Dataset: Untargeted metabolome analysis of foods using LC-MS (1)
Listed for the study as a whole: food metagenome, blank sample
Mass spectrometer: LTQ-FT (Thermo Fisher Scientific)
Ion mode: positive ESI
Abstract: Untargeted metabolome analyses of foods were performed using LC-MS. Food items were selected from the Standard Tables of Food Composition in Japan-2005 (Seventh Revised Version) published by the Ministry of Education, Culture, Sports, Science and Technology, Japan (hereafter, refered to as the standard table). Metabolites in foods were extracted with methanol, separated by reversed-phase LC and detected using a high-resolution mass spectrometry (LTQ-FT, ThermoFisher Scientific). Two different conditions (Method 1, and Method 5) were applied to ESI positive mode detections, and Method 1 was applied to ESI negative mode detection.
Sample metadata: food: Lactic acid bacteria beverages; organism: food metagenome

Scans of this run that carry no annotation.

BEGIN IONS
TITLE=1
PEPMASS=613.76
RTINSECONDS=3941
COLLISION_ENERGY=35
246.034 184
433.258 316
495.484 157
566.863 104
567.484 430
577.146 133
592.053 643
595.362 999
END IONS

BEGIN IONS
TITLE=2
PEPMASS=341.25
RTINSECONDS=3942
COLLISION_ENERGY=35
142.874 26
148.980 24
217.029 22
239.250 18
240.985 21
247.282 49
259.083 25
267.200 18
281.230 21
283.177 28
295.142 21
305.064 48
323.391 999
326.395 21
END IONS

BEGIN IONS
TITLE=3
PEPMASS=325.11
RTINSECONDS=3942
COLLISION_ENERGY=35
127.043 37
145.081 21
162.995 88
178.935 34
200.224 34
213.146 70
239.231 98
259.270 37
268.105 736
269.191 999
279.137 90
289.203 78
306.246 43
307.342 642
END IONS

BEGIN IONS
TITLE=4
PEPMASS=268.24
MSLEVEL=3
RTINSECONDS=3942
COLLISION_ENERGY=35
119.840 15
183.958 15
212.069 999
252.198 36
END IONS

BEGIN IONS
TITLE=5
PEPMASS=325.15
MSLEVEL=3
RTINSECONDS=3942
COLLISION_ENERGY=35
135.277 99
137.128 126
143.196 108
149.143 166
156.967 157
171.122 159
183.240 150
211.350 279
215.210 169
247.433 97
249.589 178
251.309 130
280.279 116
307.106 999
END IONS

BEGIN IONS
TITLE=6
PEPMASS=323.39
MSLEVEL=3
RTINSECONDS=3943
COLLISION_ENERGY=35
145.320 136
147.735 147
168.688 273
183.233 66
197.357 125
200.944 135
205.260 514
211.300 279
221.349 125
305.328 999
307.150 299
END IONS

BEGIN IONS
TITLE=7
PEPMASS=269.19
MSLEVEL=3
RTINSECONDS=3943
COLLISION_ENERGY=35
212.228 229
213.204 999
223.140 26
237.102 26
END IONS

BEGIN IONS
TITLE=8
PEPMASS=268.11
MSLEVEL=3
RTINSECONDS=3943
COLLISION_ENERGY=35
184.139 20
212.068 999
252.158 197
257.950 26
END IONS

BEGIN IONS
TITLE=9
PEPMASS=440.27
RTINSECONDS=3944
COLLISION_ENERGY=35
244.985 358
337.138 182
340.854 377
369.304 354
397.409 236
398.951 420
405.113 168
422.087 999
END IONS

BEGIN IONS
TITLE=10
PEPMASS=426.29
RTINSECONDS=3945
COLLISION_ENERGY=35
209.109 457
248.169 122
305.023 175
311.335 157
326.229 279
357.238 470
366.182 575
378.740 576
380.151 353
385.127 349
403.028 225
408.760 999
409.444 300
417.107 233
END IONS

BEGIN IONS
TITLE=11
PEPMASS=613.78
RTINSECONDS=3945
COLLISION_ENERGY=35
257.179 178
427.435 156
442.365 319
523.903 167
539.569 127
596.448 999
END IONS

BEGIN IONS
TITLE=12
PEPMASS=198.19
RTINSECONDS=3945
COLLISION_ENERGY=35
80.987 154
82.919 796
93.030 429
94.971 138
96.962 999
107.010 841
114.013 377
120.904 133
128.053 466
136.928 443
137.968 460
139.017 263
162.951 406
179.967 766
END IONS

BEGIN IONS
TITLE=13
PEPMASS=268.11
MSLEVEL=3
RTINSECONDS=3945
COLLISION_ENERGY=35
212.094 999
252.187 78
END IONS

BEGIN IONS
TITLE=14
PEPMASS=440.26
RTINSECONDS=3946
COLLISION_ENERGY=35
147.069 333
177.195 239
209.806 358
211.013 212
225.082 172
299.267 247
382.462 394
405.179 610
411.181 422
422.007 999
END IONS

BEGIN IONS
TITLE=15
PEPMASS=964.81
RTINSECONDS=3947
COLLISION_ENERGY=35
885.795 736
947.232 542
948.870 963
954.939 999
END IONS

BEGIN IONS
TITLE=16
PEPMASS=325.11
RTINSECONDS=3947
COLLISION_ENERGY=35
145.112 20
148.896 15
162.913 23
186.934 15
222.898 15
227.037 41
258.941 21
268.139 999
269.239 811
270.918 15
289.011 138
296.953 23
307.168 184
315.709 32
END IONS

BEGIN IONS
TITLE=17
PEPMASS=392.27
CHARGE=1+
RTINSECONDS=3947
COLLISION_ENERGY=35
148.939 769
213.044 373
245.126 153
247.117 178
257.130 201
260.132 659
278.875 158
279.836 474
294.965 185
343.105 380
356.382 177
357.152 200
374.186 999
375.393 646
END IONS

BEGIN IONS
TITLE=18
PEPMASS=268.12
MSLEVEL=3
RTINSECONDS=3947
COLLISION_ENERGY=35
184.000 17
212.072 999
252.263 62
END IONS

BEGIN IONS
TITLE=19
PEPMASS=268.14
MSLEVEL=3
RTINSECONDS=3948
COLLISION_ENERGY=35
212.159 999
252.122 49
END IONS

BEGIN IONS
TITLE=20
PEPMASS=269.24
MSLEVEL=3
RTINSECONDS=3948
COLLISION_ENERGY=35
166.944 579
212.041 375
213.011 999
END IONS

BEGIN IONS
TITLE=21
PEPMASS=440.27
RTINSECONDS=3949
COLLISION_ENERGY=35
132.983 267
155.192 188
249.150 533
252.998 181
271.073 202
288.819 150
340.103 328
387.326 199
402.858 999
405.375 314
409.276 251
422.356 947
423.122 240
431.880 588
END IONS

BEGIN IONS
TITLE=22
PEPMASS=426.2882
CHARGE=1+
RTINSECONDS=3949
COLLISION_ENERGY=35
183.019 266
195.189 819
267.286 225
299.022 279
310.968 378
340.232 887
350.250 179
377.234 533
382.202 654
391.061 755
397.103 436
407.400 675
408.245 606
409.306 999
END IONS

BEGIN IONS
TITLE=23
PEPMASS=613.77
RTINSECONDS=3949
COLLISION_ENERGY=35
267.151 440
353.374 652
370.147 163
432.344 197
463.518 999
490.296 202
539.308 185
549.929 189
551.482 276
555.428 376
559.502 238
561.766 170
595.116 258
596.693 927
END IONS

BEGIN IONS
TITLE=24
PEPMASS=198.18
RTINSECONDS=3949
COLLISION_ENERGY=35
80.934 346
83.070 999
92.948 388
95.005 537
96.877 825
110.886 520
121.076 276
124.993 411
128.092 573
135.008 288
156.023 432
156.943 410
163.015 448
180.056 835
END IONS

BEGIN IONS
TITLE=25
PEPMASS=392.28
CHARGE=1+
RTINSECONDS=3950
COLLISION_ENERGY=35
139.014 157
149.042 999
154.923 182
188.965 425
197.229 430
259.290 175
261.221 119
279.905 119
305.076 213
306.233 104
318.979 91
343.277 266
356.970 275
374.112 622
END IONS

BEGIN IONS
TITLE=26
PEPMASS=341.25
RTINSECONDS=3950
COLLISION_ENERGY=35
120.893 32
135.090 34
175.144 46
203.118 26
217.203 27
241.067 19
251.128 18
257.264 29
267.147 24
269.119 30
270.063 42
318.158 18
323.361 999
324.269 28
END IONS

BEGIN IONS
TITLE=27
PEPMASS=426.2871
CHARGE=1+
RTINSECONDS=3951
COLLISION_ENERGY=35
138.181 570
174.799 378
192.156 374
213.253 527
239.189 322
271.342 201
313.389 302
335.968 999
353.237 269
366.224 212
380.145 243
407.441 390
408.175 782
409.488 476
END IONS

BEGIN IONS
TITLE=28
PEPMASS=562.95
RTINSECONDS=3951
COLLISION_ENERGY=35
265.106 301
353.310 882
360.198 223
391.456 708
437.275 292
467.383 520
486.972 229
498.785 535
512.862 449
516.900 308
527.533 660
544.451 885
545.349 465
550.648 999
END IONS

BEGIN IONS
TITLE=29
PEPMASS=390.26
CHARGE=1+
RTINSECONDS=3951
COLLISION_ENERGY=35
137.088 74
156.921 115
167.080 148
171.038 74
263.062 89
305.345 206
323.043 161
323.789 250
341.337 999
355.078 534
355.702 62
358.867 154
372.820 333
373.458 99
END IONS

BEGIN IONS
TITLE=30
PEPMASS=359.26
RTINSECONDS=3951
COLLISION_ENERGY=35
149.085 111
166.969 48
227.152 13
228.137 32
233.175 28
246.046 16
250.929 19
273.319 45
283.113 32
312.806 15
322.996 79
324.140 55
341.247 999
342.166 97
END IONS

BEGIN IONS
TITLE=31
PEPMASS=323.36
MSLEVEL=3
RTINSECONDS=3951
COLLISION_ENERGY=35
116.984 234
152.757 792
165.033 824
182.996 837
197.017 469
213.247 351
228.875 225
245.421 705
247.405 887
253.194 315
263.304 406
295.210 350
304.921 999
305.547 514
END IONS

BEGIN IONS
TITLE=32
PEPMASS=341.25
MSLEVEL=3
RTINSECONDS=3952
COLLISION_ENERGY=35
162.912 141
189.046 60
233.551 112
251.118 459
313.086 140
323.390 999
END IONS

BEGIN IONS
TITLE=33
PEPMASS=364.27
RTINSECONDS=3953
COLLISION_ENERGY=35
134.922 262
183.029 107
201.003 149
203.119 221
221.190 111
305.175 555
314.933 226
317.874 101
320.354 148
329.030 162
332.988 139
346.229 999
347.091 587
355.070 243
END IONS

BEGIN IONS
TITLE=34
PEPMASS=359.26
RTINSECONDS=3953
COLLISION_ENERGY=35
171.157 24
209.191 114
246.168 22
251.301 67
281.225 91
285.079 23
287.344 26
299.288 220
318.321 25
323.100 32
328.067 47
341.379 999
END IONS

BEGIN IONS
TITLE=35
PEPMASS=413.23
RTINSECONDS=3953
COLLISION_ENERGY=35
228.896 136
250.852 267
255.100 122
269.262 129
280.171 168
283.244 107
285.180 149
310.958 231
325.383 599
355.434 127
383.192 292
385.273 371
395.285 999
396.032 370
END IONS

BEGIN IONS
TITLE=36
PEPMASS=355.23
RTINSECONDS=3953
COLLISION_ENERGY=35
241.172 36
253.096 20
261.088 25
265.147 46
267.193 33
279.255 32
309.156 69
310.115 22
313.898 246
319.303 34
326.128 24
331.197 24
337.128 999
337.936 41
END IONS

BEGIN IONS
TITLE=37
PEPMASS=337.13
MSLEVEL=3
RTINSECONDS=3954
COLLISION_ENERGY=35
113.086 149
145.029 93
159.039 113
161.105 52
169.095 113
175.188 54
180.825 58
185.205 58
241.374 94
255.180 211
261.193 78
293.343 91
301.095 76
319.287 999
END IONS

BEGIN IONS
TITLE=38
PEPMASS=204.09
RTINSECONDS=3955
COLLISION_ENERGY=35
83.886 46
95.967 88
96.896 36
113.882 648
125.947 381
126.996 83
137.926 348
143.946 839
145.052 68
149.877 122
156.057 308
161.980 34
167.952 999
185.964 597
END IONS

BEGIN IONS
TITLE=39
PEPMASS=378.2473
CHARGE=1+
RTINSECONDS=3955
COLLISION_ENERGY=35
135.153 368
210.972 120
212.988 180
249.260 201
264.123 253
287.759 445
307.317 371
329.128 198
335.136 137
342.833 830
347.011 327
350.390 227
360.705 999
361.350 260
END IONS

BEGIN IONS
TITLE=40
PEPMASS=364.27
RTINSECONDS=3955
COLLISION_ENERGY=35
122.837 114
185.078 213
203.109 967
223.028 344
273.054 284
283.263 960
287.312 140
297.151 500
313.382 361
315.155 580
329.085 645
334.219 193
345.960 789
347.172 999
END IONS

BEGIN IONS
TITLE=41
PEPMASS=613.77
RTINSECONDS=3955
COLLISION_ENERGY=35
302.229 150
325.272 166
357.216 300
391.381 613
435.535 142
444.852 999
473.399 104
483.455 117
524.562 120
566.982 269
578.002 62
584.872 187
595.023 158
END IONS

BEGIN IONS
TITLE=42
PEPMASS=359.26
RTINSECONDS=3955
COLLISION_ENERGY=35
201.082 45
221.203 21
255.132 23
265.092 56
271.271 22
292.336 60
297.280 25
303.321 37
312.921 27
323.026 138
323.670 35
339.025 28
341.226 999
342.213 76
END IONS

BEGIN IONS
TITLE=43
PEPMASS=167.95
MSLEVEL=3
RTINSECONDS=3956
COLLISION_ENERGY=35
80.949 107
107.943 142
109.906 683
126.017 959
137.744 341
139.967 78
149.967 999
END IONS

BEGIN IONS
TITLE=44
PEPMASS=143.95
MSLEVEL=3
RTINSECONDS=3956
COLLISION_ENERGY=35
125.963 999
END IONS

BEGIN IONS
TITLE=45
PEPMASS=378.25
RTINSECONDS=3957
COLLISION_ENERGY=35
181.033 65
189.060 120
191.040 79
199.029 72
211.083 57
216.843 59
276.983 151
288.995 154
313.234 62
329.374 213
342.984 999
350.173 119
359.756 321
361.258 476
END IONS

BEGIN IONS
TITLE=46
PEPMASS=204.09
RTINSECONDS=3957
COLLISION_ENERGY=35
67.883 22
95.958 135
113.948 703
121.954 27
126.040 543
137.963 271
143.939 999
144.967 55
150.023 83
156.006 154
162.186 38
167.987 783
186.098 545
187.013 77
END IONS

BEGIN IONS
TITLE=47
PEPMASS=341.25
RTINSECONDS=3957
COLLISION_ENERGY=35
147.122 12
159.013 18
164.937 17
181.106 21
197.062 33
215.104 13
231.226 15
247.263 42
251.221 27
295.228 78
296.262 27
297.199 22
305.329 80
323.321 999
END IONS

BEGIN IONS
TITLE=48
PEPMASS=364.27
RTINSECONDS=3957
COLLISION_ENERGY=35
104.996 371
156.953 450
271.103 272
274.054 305
277.328 633
280.077 195
295.150 278
296.776 284
301.145 190
305.199 141
307.837 476
328.825 999
346.330 767
347.117 228
END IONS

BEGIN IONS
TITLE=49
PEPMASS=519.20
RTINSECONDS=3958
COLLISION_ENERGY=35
271.083 142
288.166 823
352.205 160
357.057 433
395.323 307
429.227 999
461.451 594
483.448 959
487.111 871
499.269 637
500.409 490
501.295 448
END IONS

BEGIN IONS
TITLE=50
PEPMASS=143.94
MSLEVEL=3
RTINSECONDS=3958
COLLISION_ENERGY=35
125.886 999
END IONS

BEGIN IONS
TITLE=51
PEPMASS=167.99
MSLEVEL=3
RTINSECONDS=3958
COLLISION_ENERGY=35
98.950 26
107.550 24
108.212 18
110.000 447
121.965 117
125.998 999
126.977 382
137.951 84
140.093 86
149.907 591
END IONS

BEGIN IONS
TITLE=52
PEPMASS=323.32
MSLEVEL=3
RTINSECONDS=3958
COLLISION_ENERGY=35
125.194 180
129.129 110
143.001 133
144.915 302
212.982 136
239.182 257
247.438 222
265.427 398
287.319 354
305.439 999
END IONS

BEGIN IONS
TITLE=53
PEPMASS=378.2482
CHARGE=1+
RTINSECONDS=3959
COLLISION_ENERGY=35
141.012 162
144.910 423
157.145 116
185.019 157
193.223 284
198.011 145
251.035 116
265.314 274
289.012 184
329.095 248
341.344 288
342.821 346
360.251 693
361.264 999
END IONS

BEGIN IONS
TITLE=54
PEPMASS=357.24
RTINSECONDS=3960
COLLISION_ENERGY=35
243.205 14
245.116 14
247.155 16
269.176 17
297.225 21
315.744 22
321.381 58
339.270 999
END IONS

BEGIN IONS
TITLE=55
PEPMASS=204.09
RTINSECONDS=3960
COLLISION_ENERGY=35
95.949 115
110.138 24
113.889 712
125.981 721
127.046 84
137.967 298
144.021 999
149.900 105
156.078 225
162.150 58
163.041 42
167.887 966
174.115 60
185.998 769
END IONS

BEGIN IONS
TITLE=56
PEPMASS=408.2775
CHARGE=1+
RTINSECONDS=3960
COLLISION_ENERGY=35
173.122 90
227.178 126
247.088 119
257.123 110
269.199 169
311.052 126
318.122 196
331.080 184
357.656 88
359.363 244
362.389 160
372.966 178
390.345 999
391.277 617
END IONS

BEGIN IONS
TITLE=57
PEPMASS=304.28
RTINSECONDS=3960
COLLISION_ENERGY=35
121.980 131
169.153 128
187.031 34
191.128 39
194.077 35
239.162 66
244.114 66
254.846 90
257.978 78
258.907 41
260.259 73
275.987 50
286.356 999
287.151 428
END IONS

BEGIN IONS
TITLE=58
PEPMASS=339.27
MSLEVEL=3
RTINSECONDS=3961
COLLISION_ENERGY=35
133.194 41
149.141 19
163.223 17
189.320 32
217.378 27
218.918 19
245.327 35
253.190 21
267.171 39
269.369 31
277.463 41
285.184 53
303.235 60
321.284 999
END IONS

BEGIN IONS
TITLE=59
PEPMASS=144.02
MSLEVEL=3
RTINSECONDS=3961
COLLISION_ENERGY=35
125.994 999
END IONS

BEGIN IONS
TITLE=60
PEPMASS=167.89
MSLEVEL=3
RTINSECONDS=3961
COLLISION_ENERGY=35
99.053 42
109.874 585
111.851 60
121.890 80
126.065 999
126.944 181
139.836 37
149.916 110
151.179 77
END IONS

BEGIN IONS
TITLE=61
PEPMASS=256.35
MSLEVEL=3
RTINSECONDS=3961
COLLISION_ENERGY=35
88.019 999
212.301 114
253.413 174
END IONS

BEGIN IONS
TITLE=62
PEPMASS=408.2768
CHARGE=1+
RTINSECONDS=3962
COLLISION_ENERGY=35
133.058 186
142.894 196
240.756 266
255.082 88
287.839 83
313.041 215
332.401 159
348.000 187
355.121 86
367.066 82
372.837 999
381.378 111
387.296 518
390.371 906
END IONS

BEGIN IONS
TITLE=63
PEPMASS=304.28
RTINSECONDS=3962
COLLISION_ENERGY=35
117.873 79
169.000 90
179.133 75
183.147 72
214.139 296
215.099 113
251.130 114
255.101 101
260.312 114
269.022 174
272.969 112
286.314 999
287.028 188
295.124 70
END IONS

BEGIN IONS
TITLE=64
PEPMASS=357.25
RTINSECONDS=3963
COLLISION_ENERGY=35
117.006 16
231.079 48
263.131 14
302.894 30
310.996 10
315.932 29
321.258 51
339.365 999
END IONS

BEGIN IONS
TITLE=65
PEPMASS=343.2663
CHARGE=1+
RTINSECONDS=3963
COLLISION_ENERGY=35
133.141 10
187.162 17
193.201 16
269.231 14
299.272 15
307.279 41
308.198 12
309.080 18
315.373 30
325.233 999
326.154 16
331.112 15
END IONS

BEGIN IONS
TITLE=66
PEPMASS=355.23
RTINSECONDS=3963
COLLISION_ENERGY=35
123.085 20
171.105 28
191.223 22
220.038 20
243.190 27
257.289 23
261.205 58
281.142 27
295.240 43
313.825 188
327.063 18
331.373 21
332.010 59
337.237 999
END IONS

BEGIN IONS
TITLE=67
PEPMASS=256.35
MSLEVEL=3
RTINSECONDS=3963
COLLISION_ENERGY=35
87.917 999
END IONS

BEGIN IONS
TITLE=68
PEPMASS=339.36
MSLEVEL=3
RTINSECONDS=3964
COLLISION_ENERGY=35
148.763 22
160.996 33
173.151 18
184.666 58
187.101 25
213.263 22
239.272 20
269.171 29
285.231 40
297.360 22
301.320 63
303.251 85
311.375 31
321.295 999
END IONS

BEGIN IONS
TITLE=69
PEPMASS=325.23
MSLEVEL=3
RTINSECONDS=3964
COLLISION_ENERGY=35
143.743 122
149.125 186
165.126 184
169.062 53
211.020 94
224.165 82
243.012 128
247.302 228
255.306 86
261.228 85
265.232 272
289.198 120
305.624 60
307.244 999
END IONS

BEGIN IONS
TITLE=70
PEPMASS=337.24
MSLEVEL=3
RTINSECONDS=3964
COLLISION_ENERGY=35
145.147 53
161.152 108
211.022 115
215.395 81
219.203 76
241.102 117
243.265 54
247.245 68
255.254 75
258.942 71
265.059 58
279.095 119
301.332 83
319.373 999
END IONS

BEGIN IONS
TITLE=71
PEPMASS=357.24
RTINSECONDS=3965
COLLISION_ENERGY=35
174.879 16
241.102 11
245.057 23
252.965 10
263.222 16
311.378 10
315.926 13
321.178 101
337.988 19
339.330 999
348.282 19
END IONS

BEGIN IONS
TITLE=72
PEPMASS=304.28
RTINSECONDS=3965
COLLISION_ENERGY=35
90.943 48
122.018 219
203.147 94
219.074 71
225.949 81
245.061 52
251.131 99
254.832 70
261.199 64
263.061 73
269.258 161
286.209 999
286.982 475
290.946 70
END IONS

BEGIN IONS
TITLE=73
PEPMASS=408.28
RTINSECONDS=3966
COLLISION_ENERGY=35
123.164 69
176.833 167
201.081 179
235.266 210
271.726 156
323.256 863
339.393 91
345.115 194
358.912 209
372.343 111
373.184 313
380.938 210
390.473 999
391.220 131
END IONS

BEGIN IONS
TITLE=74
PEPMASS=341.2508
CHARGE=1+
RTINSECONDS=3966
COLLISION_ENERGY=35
111.083 16
122.976 12
129.099 16
183.219 11
185.067 22
269.202 12
270.183 29
283.252 16
294.354 22
307.202 76
315.143 18
325.267 999
END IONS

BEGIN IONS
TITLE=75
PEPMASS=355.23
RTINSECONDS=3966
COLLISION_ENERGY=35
172.907 17
182.949 20
195.092 22
223.231 31
280.160 38
283.142 27
297.264 79
304.100 12
307.733 22
310.107 15
313.805 277
319.187 21
337.241 999
338.390 31
END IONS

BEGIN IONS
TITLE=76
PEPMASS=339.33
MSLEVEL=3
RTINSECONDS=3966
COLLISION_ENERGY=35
109.209 41
132.958 54
186.923 41
199.165 41
213.085 76
215.216 45
227.111 52
229.065 72
231.035 41
245.227 80
292.965 46
297.148 160
311.397 56
321.233 999
END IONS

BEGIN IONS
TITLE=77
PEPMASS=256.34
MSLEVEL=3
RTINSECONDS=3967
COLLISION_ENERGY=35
87.963 999
END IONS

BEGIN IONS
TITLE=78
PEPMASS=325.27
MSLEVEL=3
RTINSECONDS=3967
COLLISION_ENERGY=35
111.188 68
123.071 56
130.977 40
145.067 41
155.067 77
156.840 58
165.462 61
180.932 102
185.147 116
211.230 105
229.132 58
243.248 76
247.408 190
307.279 999
END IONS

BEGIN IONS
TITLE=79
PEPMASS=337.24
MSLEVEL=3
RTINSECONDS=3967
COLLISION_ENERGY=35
145.162 250
209.152 267
233.255 289
261.680 177
275.251 908
319.451 999
END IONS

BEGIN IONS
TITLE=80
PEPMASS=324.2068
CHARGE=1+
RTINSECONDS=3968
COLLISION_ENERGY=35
212.118 34
268.200 999
END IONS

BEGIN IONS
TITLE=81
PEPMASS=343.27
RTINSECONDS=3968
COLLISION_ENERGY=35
123.131 28
191.890 15
211.101 19
253.094 13
254.958 16
269.307 18
297.158 22
307.263 34
309.230 45
325.282 999
326.226 10
END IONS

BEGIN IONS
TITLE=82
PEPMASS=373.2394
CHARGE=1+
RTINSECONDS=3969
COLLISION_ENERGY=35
144.916 107
172.999 119
184.996 75
228.067 85
274.282 94
281.213 130
282.964 97
298.860 92
310.329 122
319.233 82
324.051 203
337.273 252
355.102 999
355.821 222
END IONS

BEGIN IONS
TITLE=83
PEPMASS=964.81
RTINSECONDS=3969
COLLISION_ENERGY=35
570.696 88
708.052 116
824.837 85
935.328 999
END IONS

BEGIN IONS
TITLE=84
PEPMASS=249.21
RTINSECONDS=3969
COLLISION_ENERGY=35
114.894 344
139.166 21
151.118 45
158.963 16
170.897 45
172.935 999
175.185 92
188.942 50
191.105 13
211.235 26
213.059 68
220.204 21
221.021 81
231.053 299
END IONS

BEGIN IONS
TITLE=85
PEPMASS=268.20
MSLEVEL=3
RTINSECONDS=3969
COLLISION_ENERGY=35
212.032 999
252.049 95
END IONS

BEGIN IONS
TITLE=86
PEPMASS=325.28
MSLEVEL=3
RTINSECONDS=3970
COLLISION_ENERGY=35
122.774 143
129.253 137
145.098 169
146.682 101
153.052 171
157.264 214
185.302 118
199.132 118
211.033 175
241.314 183
247.488 191
251.453 204
289.404 129
307.364 999
END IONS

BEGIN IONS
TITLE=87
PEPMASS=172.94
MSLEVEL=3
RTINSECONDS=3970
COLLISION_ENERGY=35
115.045 999
116.950 190
END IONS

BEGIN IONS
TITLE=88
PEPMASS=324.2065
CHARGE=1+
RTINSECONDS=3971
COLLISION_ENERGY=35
212.160 38
268.179 999
306.176 12
END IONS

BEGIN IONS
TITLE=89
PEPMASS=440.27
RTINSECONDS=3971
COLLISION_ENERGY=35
137.179 452
177.013 599
214.264 736
235.189 525
245.153 353
292.235 754
350.359 832
362.234 439
375.083 276
387.426 278
399.284 357
404.887 541
408.998 656
422.130 999
END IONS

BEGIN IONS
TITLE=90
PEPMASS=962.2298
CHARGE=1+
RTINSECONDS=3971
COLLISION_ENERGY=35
619.728 217
774.126 122
814.688 680
861.173 200
905.360 999
END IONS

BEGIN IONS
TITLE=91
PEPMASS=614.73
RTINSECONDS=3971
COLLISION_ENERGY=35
360.910 491
474.462 97
553.429 999
562.791 142
567.605 260
583.080 345
597.097 243
END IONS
